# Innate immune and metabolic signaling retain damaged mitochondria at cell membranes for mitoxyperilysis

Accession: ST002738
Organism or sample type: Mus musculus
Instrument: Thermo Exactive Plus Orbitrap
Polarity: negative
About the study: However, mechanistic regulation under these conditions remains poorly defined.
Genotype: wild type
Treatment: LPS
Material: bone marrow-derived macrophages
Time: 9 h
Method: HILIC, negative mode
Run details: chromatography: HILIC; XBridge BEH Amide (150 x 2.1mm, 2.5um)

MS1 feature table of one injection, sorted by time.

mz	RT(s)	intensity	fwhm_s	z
193.0904	291	9.5e4	15	-
233.0277	291	7.0e4	28	1
208.9722	291	5.6e4	7	-
383.1842	291	5.0e4	20	1
539.5036	291	4.7e4	15	1
293.0797	291	4.6e4	10	-
287.1053	291	4.4e4	10	-
146.9660	294	4.1e5	23	-
253.2172	294	1.6e5	18	1
325.1422	294	1.3e5	18	1
511.4726	294	7.6e4	18	1
126.9050	294	6.0e4	57	-
155.0463	296	5.1e5	13	-
307.0976	296	4.0e5	10	1
241.2173	296	2.1e5	18	1
185.0125	296	1.6e5	18	-
215.0514	296	1.2e5	35	1
399.2154	296	7.8e4	20	1
119.9470	296	7.7e4	23	-
267.1115	296	5.1e4	10	-
187.0612	299	5.0e4	13	-
340.2105	299	4.1e4	20	-
114.0197	301	9.0e5	10	-
227.2017	301	7.8e5	22	1
341.1374	301	6.8e5	10	1
351.0334	301	5.2e5	13	1
114.9363	301	3.5e5	45	-
341.1736	301	1.5e5	20	1
368.1563	301	5.8e4	13	-
295.0952	301	5.4e4	13	-
305.1603	301	5.3e4	10	-
179.0747	301	4.9e4	18	-
363.2023	304	4.4e4	13	-
199.1704	306	5.5e5	14	1
399.1791	306	1.8e5	12	-
426.2344	306	7.9e4	23	-
183.1389	306	6.7e4	17	-
355.1528	306	5.5e4	10	-
185.1547	309	7.2e5	12	-
484.2396	309	1.7e5	7	-
457.2206	309	8.3e4	7	-
299.2591	313	1.1e6	7	-
281.2481	313	1.1e6	11	-
169.0872	313	1.1e6	11	-
217.1080	313	1.0e6	9	-
265.0748	313	9.5e5	9	-
215.0925	313	8.8e5	16	-
269.2120	313	8.7e5	7	-
110.9757	313	8.5e5	9	-
227.1290	313	8.1e5	7	-
93.0345	313	7.5e5	11	-
251.0923	313	7.2e5	11	-
173.0818	313	7.1e5	7	-
311.1686	313	6.8e5	11	-
229.1443	313	6.3e5	7	-
89.0242	313	6.1e5	30	-
199.0975	313	6.1e5	21	-
722.5106	313	6.1e5	7	-
273.1271	313	6.0e5	11	-
200.9864	313	5.7e5	11	-
265.1477	313	5.0e5	11	-
241.9965	313	5.0e5	9	-
171.0663	313	5.0e5	7	-
183.0334	313	4.3e5	7	-
155.0715	313	3.7e5	7	-
281.0596	313	3.5e5	11	-
465.3040	313	3.4e5	11	-
341.1971	313	3.3e5	11	-
113.0245	313	1.7e5	21	-
75.0084	313	1.5e5	30	-
134.8946	316	9.6e5	21	-
449.7505	316	7.1e5	7	-
91.6328	316	6.8e5	9	-
202.0542	316	5.7e5	7	-
145.0506	316	5.6e5	16	-
325.1841	316	4.7e5	14	-
60.0167	316	4.2e5	23	-
165.0194	316	2.8e5	14	-
96.9599	316	1.9e5	14	-
97.0658	316	1.2e5	16	-
187.0611	316	6.0e4	14	-
871.5390	318	1.1e6	9	1
873.5544	318	1.0e6	7	1
117.9287	318	9.7e5	30	-
810.5326	318	7.3e5	9	1
111.0087	318	6.9e5	9	-
812.5475	318	4.3e5	9	1
285.1258	318	3.0e5	9	-
112.1124	318	1.8e5	17	-
117.0194	320	1.0e6	24	-
202.1084	320	9.9e5	14	-
786.5324	320	8.9e5	14	1
129.0340	320	7.3e5	16	-
129.0030	320	7.1e5	12	-
85.0213	320	6.4e5	12	-
855.5068	320	5.9e5	9	-
847.5754	320	5.6e5	9	-
85.0498	320	5.2e5	14	-
117.0557	320	5.1e5	14	-
129.0577	320	4.9e5	14	-
